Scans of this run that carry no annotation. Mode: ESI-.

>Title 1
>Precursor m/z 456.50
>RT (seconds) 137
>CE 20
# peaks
438.84   48; 436.94   91; 416.92   83; 412.87   40; 396.89   100; 376.95   43; 370.93   45; 368.93   91; 356.98   60; 352.93   29;
351.10   40; 337.01   31; 313.00   45; 306.94   31; 301.19   29; 293.02   49; 283.03   35; 245.00   36; 223.04   45; 217.10   28;
199.05   40; 197.16   37

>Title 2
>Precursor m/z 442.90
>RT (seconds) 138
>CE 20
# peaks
442.92   100; 425.00   7; 422.92   35; 402.95   39; 397.07   16; 382.98   20; 376.92   7; 362.95   19; 352.84   60; 345.05   9;
342.99   19; 339.00   18; 335.79   8; 335.14   7; 332.96   10; 323.02   7; 319.01   21; 315.01   15; 308.97   6; 305.20   6;
299.06   11; 279.00   8

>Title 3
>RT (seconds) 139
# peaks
991.50   50; 456.00   100

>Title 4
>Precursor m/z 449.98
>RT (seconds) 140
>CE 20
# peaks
450.02   100; 432.42   4; 430.01   16; 409.97   16; 404.16   8; 390.02   16; 386.00   5; 370.14   19; 364.01   7; 349.97   23;
348.01   6; 343.97   6; 334.13   8; 323.99   13; 300.15   5; 277.22   86; 253.25   41; 243.06   8; 223.06   39; 213.00   8;
193.02   17; 135.10   38

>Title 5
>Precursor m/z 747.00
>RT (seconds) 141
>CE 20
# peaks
746.89   100; 726.84   44; 706.84   69; 686.92   94; 666.90   47; 646.88   47; 626.86   48; 602.92   41; 586.90   56; 582.89   39;
562.95   47; 542.89   55; 540.89   43; 538.92   40; 522.89   53; 502.93   50; 498.93   56; 492.99   38; 484.95   37; 482.89   69;
458.90   45; 366.98   42

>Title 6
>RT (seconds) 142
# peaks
524.50   50; 500.00   100

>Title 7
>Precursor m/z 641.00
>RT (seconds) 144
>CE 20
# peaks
640.90   100; 620.89   37; 600.89   30; 580.86   34; 560.90   23; 540.95   29; 520.92   24; 500.95   20; 478.91   23; 476.92   19;
456.92   27; 454.92   22; 436.95   23; 432.92   25; 426.95   20; 412.94   22; 404.98   19; 390.98   29; 388.98   19; 357.01   19;
352.98   21; 317.04   18

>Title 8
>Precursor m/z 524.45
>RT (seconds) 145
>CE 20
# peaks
504.88   31; 484.96   31; 464.94   68; 444.91   44; 440.88   24; 424.92   19; 398.96   27; 382.95   28; 380.97   39; 361.02   32;
353.03   32; 340.96   46; 337.00   20; 334.97   24; 330.96   34; 330.13   18; 327.20   58; 316.95   22; 283.23   100; 203.25   20;
191.22   28; 153.20   41

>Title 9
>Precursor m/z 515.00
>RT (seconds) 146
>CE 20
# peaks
514.90   100; 496.85   9; 494.89   31; 474.92   12; 470.99   9; 454.94   22; 434.93   10; 414.91   16; 390.96   8; 387.08   11;
382.92   10; 370.94   24; 366.93   10; 359.01   14; 350.99   35; 337.15   6; 330.94   6; 310.96   9; 307.07   30; 304.91   6;
303.03   28; 297.30   11

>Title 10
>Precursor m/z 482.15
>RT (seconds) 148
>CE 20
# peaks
482.35   9; 481.94   46; 463.97   8; 461.91   14; 445.93   7; 442.24   8; 442.02   9; 438.06   6; 421.92   10; 404.01   9;
401.98   9; 382.02   6; 377.99   14; 342.39   8; 337.99   10; 329.96   20; 309.02   18; 248.96   6; 244.99   17; 224.98   54;
221.11   6; 205.02   100

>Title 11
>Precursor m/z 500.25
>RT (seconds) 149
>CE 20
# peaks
500.01   94; 482.88   30; 480.85   30; 479.99   100; 412.02   21; 399.86   17; 396.03   13; 377.00   26; 355.96   26; 337.27   21;
327.59   21; 327.26   38; 326.12   26; 325.16   21; 316.02   21; 311.04   34; 303.29   34; 282.29   13; 262.96   85; 243.50   30;
242.96   68; 195.02   36

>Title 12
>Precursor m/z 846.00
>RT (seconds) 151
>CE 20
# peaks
845.92   100; 827.83   39; 721.80   42; 665.84   21; 637.90   39; 601.94   26; 573.88   16; 556.95   16; 549.95   45; 538.10   39;
509.96   34; 478.82   16; 471.94   26; 447.94   18; 424.02   16; 414.14   39; 413.05   11; 409.86   11; 400.98   24; 380.99   26;
361.97   18; 337.93   18

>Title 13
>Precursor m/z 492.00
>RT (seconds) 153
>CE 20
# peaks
491.96   100; 471.88   8; 451.94   8; 431.94   25; 391.94   20; 365.95   31; 358.06   10; 328.02   15; 311.95   10; 259.00   11;
235.06   19; 231.15   16; 215.21   8; 214.99   28; 201.05   10; 195.02   10; 193.06   21; 187.00   8; 177.17   7; 172.18   18;
144.86   12; 135.03   7

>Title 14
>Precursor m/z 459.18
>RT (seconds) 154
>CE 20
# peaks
459.32   11; 458.90   100; 438.92   36; 418.92   19; 410.89   10; 398.92   16; 378.97   15; 374.99   19; 372.95   9; 358.99   22;
354.98   34; 350.95   8; 334.99   28; 332.90   8; 328.96   7; 314.92   11; 306.99   11; 304.94   12; 298.99   6; 197.08   8;
160.85   16; 151.19   6

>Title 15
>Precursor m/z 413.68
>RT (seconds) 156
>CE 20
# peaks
413.92   100; 413.33   11; 395.93   16; 394.04   38; 373.91   33; 367.36   14; 353.91   39; 345.97   8; 339.81   11; 334.09   12;
316.03   7; 310.00   10; 260.02   12; 240.98   24; 223.01   9; 179.00   12; 177.04   16; 172.10   11; 163.07   13; 159.00   28;
157.01   24; 130.98   16

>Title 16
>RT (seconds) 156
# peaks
493.75   100

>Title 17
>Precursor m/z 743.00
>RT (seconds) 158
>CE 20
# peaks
742.90   100; 678.96   56; 662.96   28; 622.98   31; 618.86   37; 598.91   47; 578.87   29; 560.81   29; 558.95   63; 538.87   30;
518.92   48; 508.98   32; 498.90   57; 448.91   36; 448.05   25; 444.85   27; 438.94   44; 426.05   28; 392.93   25; 352.94   49;
346.95   29; 317.04   25

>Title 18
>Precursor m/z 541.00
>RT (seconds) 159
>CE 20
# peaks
540.92   100; 520.90   39; 496.85   15; 480.89   19; 460.91   17; 434.99   15; 433.00   15; 420.94   14; 414.98   22; 397.00   14;
388.88   13; 379.04   18; 376.95   21; 372.98   13; 354.94   23; 352.95   16; 339.03   17; 337.04   21; 316.99   16; 309.07   13;
306.93   16; 305.01   29

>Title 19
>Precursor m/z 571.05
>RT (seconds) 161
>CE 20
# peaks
570.87   100; 550.92   22; 530.93   25; 510.89   15; 490.86   16; 470.91   22; 466.91   11; 450.90   30; 446.94   18; 426.93   17;
422.90   14; 406.97   21; 402.96   20; 397.21   18; 374.97   11; 366.99   17; 358.96   17; 346.98   17; 334.99   12; 321.04   20;
317.01   11; 312.98   11

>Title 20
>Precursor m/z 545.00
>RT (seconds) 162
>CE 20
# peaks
544.91   100; 526.92   19; 524.92   38; 504.90   35; 484.91   32; 464.96   17; 444.97   18; 440.86   15; 434.82   14; 400.96   19;
396.93   14; 392.91   16; 380.99   48; 361.02   23; 352.95   25; 340.98   26; 337.02   21; 330.98   16; 321.00   15; 317.02   36;
314.98   23; 293.16   19

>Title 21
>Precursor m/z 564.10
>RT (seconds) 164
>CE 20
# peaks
564.14   70; 563.93   100; 543.94   91; 523.89   23; 499.90   68; 475.79   50; 463.99   23; 443.86   36; 419.88   50; 399.92   61;
398.01   66; 371.84   98; 370.79   30; 353.98   64; 340.00   36; 311.98   23; 311.05   45; 308.99   36; 298.95   41; 297.96   34;
286.99   50; 266.99   70

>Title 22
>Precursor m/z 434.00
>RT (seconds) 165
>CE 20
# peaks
433.91   100; 415.68   10; 414.40   12; 413.92   17; 393.93   30; 374.71   20; 373.96   26; 353.97   26; 349.94   15; 345.97   11;
334.11   15; 330.03   10; 309.99   47; 260.97   29; 218.01   12; 215.66   20; 215.15   84; 214.18   94; 173.12   68; 172.11   100;
119.09   37; 117.07   12

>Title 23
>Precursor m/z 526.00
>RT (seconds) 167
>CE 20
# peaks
525.89   100; 505.95   31; 485.90   29; 465.91   16; 445.94   38; 441.16   25; 439.92   24; 405.96   19; 402.00   29; 397.98   26;
381.92   66; 374.90   23; 361.97   22; 353.17   30; 352.16   28; 342.00   41; 330.00   14; 329.00   18; 325.97   13; 322.17   13;
248.96   42; 231.08   13

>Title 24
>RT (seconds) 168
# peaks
525.00   100

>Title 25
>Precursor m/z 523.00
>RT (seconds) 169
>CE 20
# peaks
522.93   100; 504.96   13; 503.00   28; 485.05   15; 482.90   20; 463.01   14; 442.88   46; 422.95   24; 398.99   28; 396.91   15;
383.03   18; 379.12   16; 378.88   47; 359.01   19; 352.90   20; 350.93   12; 339.22   11; 338.99   11; 319.09   10; 314.95   14;
313.10   14; 310.96   22

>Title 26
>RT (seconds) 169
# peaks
761.29   33; 524.71   33; 431.00   100

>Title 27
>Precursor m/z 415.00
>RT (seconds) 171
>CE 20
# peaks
414.94   100; 396.90   16; 394.97   36; 378.77   7; 374.94   25; 370.99   12; 367.02   8; 355.25   6; 354.95   24; 350.97   16;
334.94   28; 330.97   11; 328.98   12; 319.05   13; 314.98   26; 311.04   9; 307.05   18; 299.04   7; 270.99   12; 250.97   10;
244.96   7; 242.96   5

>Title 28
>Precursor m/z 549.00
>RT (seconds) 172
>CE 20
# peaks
548.88   100; 528.91   26; 508.90   32; 488.86   37; 468.96   9; 428.96   12; 424.92   14; 421.00   11; 411.04   10; 404.98   29;
384.99   18; 381.02   15; 364.97   28; 348.99   13; 344.98   16; 343.00   12; 340.95   34; 337.04   16; 324.99   15; 320.94   11;
312.95   9; 300.99   9

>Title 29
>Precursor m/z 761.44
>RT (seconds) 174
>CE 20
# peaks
680.92   55; 651.89   50; 622.78   48; 614.90   48; 596.88   52; 562.97   57; 562.55   74; 556.87   79; 490.85   43; 488.92   60;
487.95   38; 485.00   57; 471.05   50; 450.95   40; 437.96   45; 417.15   90; 392.93   100; 388.92   38; 369.02   57; 346.99   36;
303.06   43; 153.10   36

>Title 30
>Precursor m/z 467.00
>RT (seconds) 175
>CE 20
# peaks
466.93   100; 446.95   38; 426.91   18; 406.95   18; 402.93   12; 386.98   15; 370.85   32; 366.95   12; 362.95   17; 358.91   9;
352.84   13; 345.03   10; 342.99   15; 338.97   15; 334.80   8; 329.01   8; 322.98   41; 318.95   16; 315.00   15; 302.99   20;
299.21   21; 297.04   12

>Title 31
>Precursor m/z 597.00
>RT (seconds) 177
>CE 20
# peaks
596.90   100; 576.89   30; 557.01   39; 548.94   20; 536.87   52; 472.94   56; 452.88   66; 449.02   22; 432.92   53; 428.93   33;
415.05   23; 412.99   30; 410.95   23; 394.98   26; 392.91   52; 390.96   25; 372.99   34; 366.97   20; 364.90   23; 347.00   25;
326.96   23; 299.06   20

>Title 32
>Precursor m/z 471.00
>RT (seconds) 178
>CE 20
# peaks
470.92   100; 450.93   36; 430.92   31; 410.93   51; 406.94   11; 390.95   36; 386.96   10; 384.94   9; 372.99   9; 370.95   20;
366.99   26; 350.97   10; 346.99   17; 345.01   11; 341.01   14; 339.31   18; 327.00   11; 319.15   12; 317.08   12; 314.99   12;
307.02   18; 301.03   9

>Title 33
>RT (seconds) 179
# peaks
513.25   100

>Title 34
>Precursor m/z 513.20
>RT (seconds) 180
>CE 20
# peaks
512.91   100; 492.96   23; 472.96   30; 452.88   23; 432.93   27; 428.89   14; 412.95   29; 408.99   25; 392.91   19; 388.99   14;
372.98   16; 368.95   39; 366.98   18; 361.13   16; 356.91   14; 348.95   32; 339.96   17; 328.94   29; 308.95   28; 305.00   18;
302.91   20; 301.00   17

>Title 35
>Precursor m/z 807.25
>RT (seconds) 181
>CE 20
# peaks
806.92   100; 788.84   21; 766.91   22; 726.85   32; 666.91   25; 642.92   42; 622.91   32; 602.92   59; 582.90   27; 554.97   25;
520.96   33; 518.88   21; 486.96   22; 478.90   20; 468.91   46; 463.00   20; 408.96   25; 382.95   36; 378.99   20; 377.00   29;
329.06   25; 302.97   26

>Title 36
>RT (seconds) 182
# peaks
609.29   100

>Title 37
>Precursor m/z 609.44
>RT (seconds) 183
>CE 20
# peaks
609.17   100; 589.91   84; 588.97   41; 568.99   51; 548.94   54; 485.04   76; 480.95   25; 468.96   41; 464.92   57; 444.97   78;
440.94   36; 425.00   25; 383.05   30; 380.99   43; 368.92   29; 364.94   41; 352.95   51; 338.98   35; 338.10   33; 331.03   48;
312.91   32; 306.91   32

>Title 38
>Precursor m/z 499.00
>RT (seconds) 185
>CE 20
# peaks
498.90   100; 478.92   19; 458.90   39; 438.94   29; 434.75   17; 418.91   24; 398.92   17; 378.90   21; 374.99   18; 358.96   21;
357.08   19; 354.94   51; 352.95   13; 351.03   13; 334.96   20; 331.00   15; 328.99   14; 325.14   19; 314.93   34; 313.06   14;
307.05   13; 113.04   22

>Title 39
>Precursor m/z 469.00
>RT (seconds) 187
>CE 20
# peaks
468.92   100; 450.99   9; 448.91   25; 428.93   29; 408.94   24; 404.96   12; 388.96   16; 368.97   17; 364.99   29; 362.91   10;
348.96   9; 344.97   26; 342.95   13; 327.06   12; 324.96   21; 320.98   11; 315.04   12; 310.95   9; 307.02   10; 305.01   27;
301.02   12; 298.91   10

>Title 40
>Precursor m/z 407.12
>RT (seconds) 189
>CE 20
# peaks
407.30   6; 406.93   87; 388.87   13; 386.95   26; 370.84   23; 366.94   40; 352.87   6; 346.98   20; 327.07   12; 323.09   15;
319.01   11; 316.95   5; 310.90   69; 303.02   10; 292.89   100; 285.09   5; 283.05   6; 274.89   58; 237.00   6; 215.00   8;
203.02   5; 187.07   5

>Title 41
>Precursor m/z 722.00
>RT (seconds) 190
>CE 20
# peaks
721.94   100; 703.90   14; 701.91   24; 681.86   24; 601.89   25; 598.00   27; 563.86   12; 517.91   12; 513.94   19; 508.06   17;
498.08   12; 492.00   38; 471.90   19; 470.95   10; 453.85   19; 449.94   13; 436.05   10; 416.98   12; 405.95   11; 363.05   12;
344.95   17; 334.00   18

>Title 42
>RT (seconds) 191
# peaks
536.82   100; 450.50   20

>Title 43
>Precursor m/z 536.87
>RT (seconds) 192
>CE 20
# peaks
536.92   100; 517.00   36; 496.95   13; 476.88   14; 436.95   21; 416.95   10; 408.98   17; 392.97   29; 390.90   9; 386.92   17;
372.97   24; 363.02   10; 352.99   38; 344.97   19; 333.04   16; 331.05   14; 328.99   16; 316.99   9; 313.00   10; 304.98   9;
303.03   20; 301.06   13

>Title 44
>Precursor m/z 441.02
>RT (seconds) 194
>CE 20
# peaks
440.93   100; 422.91   9; 420.90   43; 400.95   32; 380.98   28; 377.68   8; 376.91   16; 360.96   16; 358.89   8; 356.95   9;
354.96   6; 340.97   14; 336.99   16; 335.00   6; 332.98   11; 321.01   14; 319.09   5; 316.98   31; 315.00   8; 300.98   8;
296.95   10; 205.01   5

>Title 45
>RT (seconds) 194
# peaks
406.80   100

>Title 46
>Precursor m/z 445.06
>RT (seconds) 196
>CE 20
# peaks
444.96   100; 426.98   7; 424.93   38; 404.92   32; 384.92   36; 364.95   19; 356.99   7; 354.82   9; 352.84   19; 346.92   15;
345.02   14; 340.95   13; 339.05   6; 324.97   9; 320.93   36; 319.06   15; 316.99   7; 313.00   11; 302.95   7; 300.98   36;
284.93   8; 273.10   6

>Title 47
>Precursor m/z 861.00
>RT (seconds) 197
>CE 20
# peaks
860.89   100; 840.88   79; 820.83   46; 780.84   32; 658.90   35; 640.90   53; 639.93   43; 636.86   31; 632.88   30; 620.86   33;
596.88   35; 556.97   39; 544.90   31; 516.90   53; 482.99   32; 460.89   30; 416.91   39; 364.94   48; 349.04   35; 343.00   37;
323.05   34; 319.00   44

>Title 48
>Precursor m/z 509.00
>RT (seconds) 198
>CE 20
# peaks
508.92   100; 490.74   54; 488.91   41; 468.91   12; 448.94   26; 428.96   20; 424.92   22; 412.85   10; 408.93   13; 404.91   15;
384.93   13; 380.94   12; 368.98   10; 364.96   20; 345.02   33; 343.02   13; 339.01   10; 332.92   13; 325.07   19; 316.97   10;
314.94   10; 305.03   15

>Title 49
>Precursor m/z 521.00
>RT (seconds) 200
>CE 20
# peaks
520.94   100; 500.89   29; 480.93   18; 460.91   13; 440.90   18; 436.91   11; 420.92   12; 416.94   17; 400.98   17; 396.95   18;
394.97   11; 376.98   16; 374.92   9; 356.97   11; 352.90   17; 350.96   11; 337.02   18; 328.99   12; 319.02   9; 314.99   17;
313.00   12; 308.98   10

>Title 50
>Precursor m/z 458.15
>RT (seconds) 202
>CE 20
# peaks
457.93   100; 437.87   7; 417.95   25; 412.81   7; 397.91   23; 377.98   33; 357.96   13; 352.02   9; 333.94   17; 332.18   7;
327.94   7; 326.99   9; 311.97   7; 302.01   7; 285.04   14; 266.13   7; 223.09   7; 199.05   11; 180.96   20; 172.12   7;
155.07   8; 128.98   18

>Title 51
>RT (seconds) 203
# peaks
433.50   100; 406.25   56

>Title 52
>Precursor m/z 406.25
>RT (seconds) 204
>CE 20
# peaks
406.10   20; 405.91   34; 388.85   30; 385.96   18; 370.83   10; 366.00   48; 352.94   9; 346.00   10; 328.02   9; 326.00   9;
322.04   12; 318.15   16; 310.90   100; 305.95   10; 298.98   11; 292.89   90; 274.88   48; 233.45   8; 218.10   14; 186.07   11;
173.19   14; 172.10   20

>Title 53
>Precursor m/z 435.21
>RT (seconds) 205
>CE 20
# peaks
435.51   8; 434.92   100; 416.94   5; 414.94   28; 394.97   17; 374.95   23; 371.01   6; 354.98   15; 351.01   8; 346.95   8;
334.97   15; 333.02   9; 330.94   17; 329.01   9; 327.04   9; 319.00   6; 311.01   28; 306.95   10; 305.04   5; 303.01   5;
291.05   6; 266.99   6

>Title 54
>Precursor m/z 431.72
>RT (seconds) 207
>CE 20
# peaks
431.94   100; 414.04   11; 413.72   69; 411.94   21; 392.00   28; 372.01   20; 352.06   14; 348.01   9; 345.90   12; 343.97   12;
339.99   9; 319.99   12; 311.97   17; 308.09   21; 300.00   15; 258.98   11; 218.98   20; 199.00   8; 195.00   27; 175.03   61;
172.15   28; 155.06   29

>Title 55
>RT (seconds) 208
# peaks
456.50   100

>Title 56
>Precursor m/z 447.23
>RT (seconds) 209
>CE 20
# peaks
446.93   100; 426.92   41; 406.95   32; 402.99   9; 386.98   26; 382.99   7; 366.97   22; 358.94   8; 346.96   15; 341.04   9;
326.98   10; 322.96   22; 320.99   12; 318.99   11; 304.94   9; 303.01   36; 300.98   7; 299.00   16; 295.01   8; 214.15   7;
195.00   7; 186.09   8

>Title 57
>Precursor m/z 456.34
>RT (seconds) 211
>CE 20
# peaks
456.18   43; 438.74   46; 436.86   96; 435.99   39; 416.89   100; 415.94   41; 396.87   19; 369.02   56; 352.92   20; 350.95   33;
345.02   44; 332.01   19; 312.86   22; 311.89   70; 292.96   20; 241.04   33; 233.04   26; 189.20   33; 181.00   22; 159.06   35;
129.10   28; 121.10   28

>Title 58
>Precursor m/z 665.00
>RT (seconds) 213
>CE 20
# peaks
664.89   100; 644.88   32; 604.93   29; 584.89   24; 564.85   22; 520.95   25; 500.93   36; 480.94   40; 472.97   15; 460.92   23;
440.91   45; 436.98   16; 420.94   35; 414.94   16; 411.00   17; 400.99   24; 390.97   20; 365.00   15; 352.92   20; 351.08   15;
344.99   16; 317.03   16

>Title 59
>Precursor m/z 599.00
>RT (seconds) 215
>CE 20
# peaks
598.89   100; 578.88   49; 558.88   23; 538.92   27; 518.87   33; 498.95   24; 478.88   28; 474.95   24; 456.98   19; 454.96   39;
453.09   20; 434.90   45; 414.95   37; 412.97   26; 410.90   30; 394.98   34; 390.96   22; 375.05   29; 368.95   34; 363.00   22;
342.96   20; 315.04   23

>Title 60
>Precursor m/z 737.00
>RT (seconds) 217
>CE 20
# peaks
736.92   100; 676.90   89; 672.94   60; 636.90   49; 572.93   67; 548.87   78; 534.89   49; 532.86   41; 512.92   70; 508.95   40;
492.92   70; 488.89   54; 486.95   41; 468.90   54; 462.94   44; 444.92   62; 418.93   57; 410.89   41; 383.00   48; 366.99   49;
315.02   52; 301.04   52

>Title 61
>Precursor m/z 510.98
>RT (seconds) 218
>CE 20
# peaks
510.92   100; 492.81   24; 490.91   25; 470.91   17; 450.90   23; 430.94   16; 410.93   22; 390.98   12; 386.95   14; 378.90   10;
366.98   17; 349.05   9; 346.95   19; 342.98   14; 339.02   11; 337.04   11; 326.94   22; 323.02   9; 318.95   17; 307.00   22;
303.02   15; 299.07   12

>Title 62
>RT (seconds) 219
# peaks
660.12   100; 560.20   15; 406.42   33

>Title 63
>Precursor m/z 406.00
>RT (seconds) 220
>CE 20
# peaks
405.98   100; 388.06   13; 386.12   9; 385.94   20; 365.96   15; 361.98   9; 345.92   15; 342.12   5; 341.92   9; 338.18   7;
326.08   26; 322.03   18; 306.03   8; 300.02   15; 298.09   10; 282.02   10; 241.99   12; 232.98   29; 186.11   12; 172.14   24;
129.01   10; 121.04   7

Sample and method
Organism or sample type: Mus musculus
MS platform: ABI Sciex 5500 QTrap
Sample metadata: genotype: Gpx4 knockout; material: embryonic eye lens; time: embryonic day 18.5; method: precursor scan 283, negative mode, C18; chromatography: Reversed phase; Thermo Accucore C18 (100 x 4.6mm, 2um); sample source: Eye lens tissue
Title: Deficiency in glutathione peroxidase 4 (GPX4) results in abnormal lens development and newborn cataract
